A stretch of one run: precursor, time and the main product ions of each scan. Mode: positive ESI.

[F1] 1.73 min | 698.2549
- ion 129.0758: 5
- ion 147.0664: 9
- ion 149.0449: 42
- ion 207.0325: 18
- ion 210.7712: 7
- ion 221.0844: 100
- ion 225.0426: 55
- ion 239.0951: 28
- ion 242.8316: 5
- ion 277.3478: 6
- ion 281.0512: 30
- ion 295.1033: 30
- ion 299.0615: 25
- ion 369.1179: 10
- ion 536.2403: 7
- ion 550.6880: 7
- ion 661.8665: 6
- ion 670.8168: 7

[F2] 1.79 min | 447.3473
- ion 85.1005: 19
- ion 99.0494: 12
- ion 141.0946: 58
- ion 148.9780: 5
- ion 288.0471: 4
- ion 289.1206: 100
- ion 307.2014: 31
- ion 343.0802: 7
- ion 387.2770: 7
- ion 428.9341: 20
- ion 429.9611: 8
- ion 431.1943: 63

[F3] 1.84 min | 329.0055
- ion 175.0779: 18
- ion 177.0366: 7
- ion 209.1337: 7
- ion 251.0966: 60
- ion 253.0387: 100
- ion 255.1219: 5
- ion 269.3151: 5
- ion 284.7422: 6
- ion 286.1313: 6
- ion 311.1744: 8

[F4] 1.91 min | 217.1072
- ion 83.0251: 6
- ion 111.0476: 23
- ion 130.0333: 6
- ion 134.9905: 5
- ion 155.0629: 100
- ion 158.0203: 6
- ion 161.0487: 4
- ion 173.0376: 87
- ion 176.0514: 4
- ion 189.1169: 8
- ion 199.1053: 81
- ion 200.0162: 6

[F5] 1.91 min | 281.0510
- ion 121.1027: 1
- ion 145.9825: 2
- ion 175.1517: 1
- ion 189.2109: 1
- ion 256.8978: 2
- ion 281.0513: 100

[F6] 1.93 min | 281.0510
- ion 119.1227: 7
- ion 123.0726: 5
- ion 134.9602: 5
- ion 137.1540: 4
- ion 165.0762: 12
- ion 185.2358: 4
- ion 191.1902: 6
- ion 193.1542: 5
- ion 210.1029: 7
- ion 221.0866: 7
- ion 227.0566: 5
- ion 236.9006: 7
- ion 245.2229: 20
- ion 246.2007: 17
- ion 253.1036: 9
- ion 263.1953: 100
- ion 264.2325: 39

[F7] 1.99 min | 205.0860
- ion 107.0573: 5
- ion 109.1042: 15
- ion 117.8398: 11
- ion 121.1156: 31
- ion 135.1006: 100
- ion 145.1039: 25
- ion 149.0173: 53
- ion 161.0438: 20
- ion 163.9247: 27
- ion 165.1334: 13
- ion 187.0385: 29
- ion 193.0001: 30

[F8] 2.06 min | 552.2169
- ion 206.9959: 5
- ion 221.0537: 13
- ion 222.0706: 14
- ion 223.0869: 15
- ion 241.1355: 7
- ion 290.3428: 5
- ion 295.0624: 10
- ion 297.0815: 9
- ion 369.1621: 14
- ion 371.1947: 34
- ion 443.3313: 7
- ion 445.1035: 49
- ion 470.9280: 7
- ion 495.4726: 5
- ion 496.3874: 8
- ion 519.0497: 5
- ion 534.4385: 54
- ion 535.2524: 100

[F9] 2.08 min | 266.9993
- ion 123.0765: 10
- ion 128.9336: 10
- ion 155.0452: 10
- ion 161.1180: 8
- ion 163.1561: 14
- ion 165.1879: 17
- ion 169.0371: 21
- ion 179.0547: 11
- ion 193.2307: 14
- ion 203.1256: 12
- ion 207.2270: 26
- ion 209.0229: 21
- ion 211.1483: 17
- ion 231.1546: 28
- ion 235.1161: 11
- ion 239.1669: 10
- ion 249.2156: 100
- ion 250.1677: 16

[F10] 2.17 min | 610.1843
- ion 147.0657: 4
- ion 149.0450: 13
- ion 221.0845: 32
- ion 239.0952: 9
- ion 266.9992: 11
- ion 281.0514: 20
- ion 285.0099: 21
- ion 299.0620: 13
- ion 355.0703: 100
- ion 400.9849: 15
- ion 415.0372: 10
- ion 418.9952: 5

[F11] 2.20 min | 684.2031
- ion 147.0656: 8
- ion 149.0450: 25
- ion 207.0325: 9
- ion 221.0845: 44
- ion 223.0638: 7
- ion 225.0431: 26
- ion 239.0952: 13
- ion 266.9994: 9
- ion 281.0513: 18
- ion 285.0098: 16
- ion 299.0620: 13
- ion 341.0179: 100
- ion 355.0703: 63
- ion 359.0287: 71
- ion 400.9849: 16
- ion 418.9953: 5
- ion 429.0887: 36
- ion 475.0033: 7

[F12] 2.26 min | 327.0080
- ion 175.0198: 12
- ion 196.9942: 5
- ion 250.9809: 100
- ion 251.8000: 5
- ion 309.2055: 8

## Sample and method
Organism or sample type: Homo sapiens
Instrument: LTQ Orbitrap Velos
Run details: material: Calu-3 2B4 cells; time: 3 hours; method: lipidomics, positive mode; treatment: mock infection
Dataset: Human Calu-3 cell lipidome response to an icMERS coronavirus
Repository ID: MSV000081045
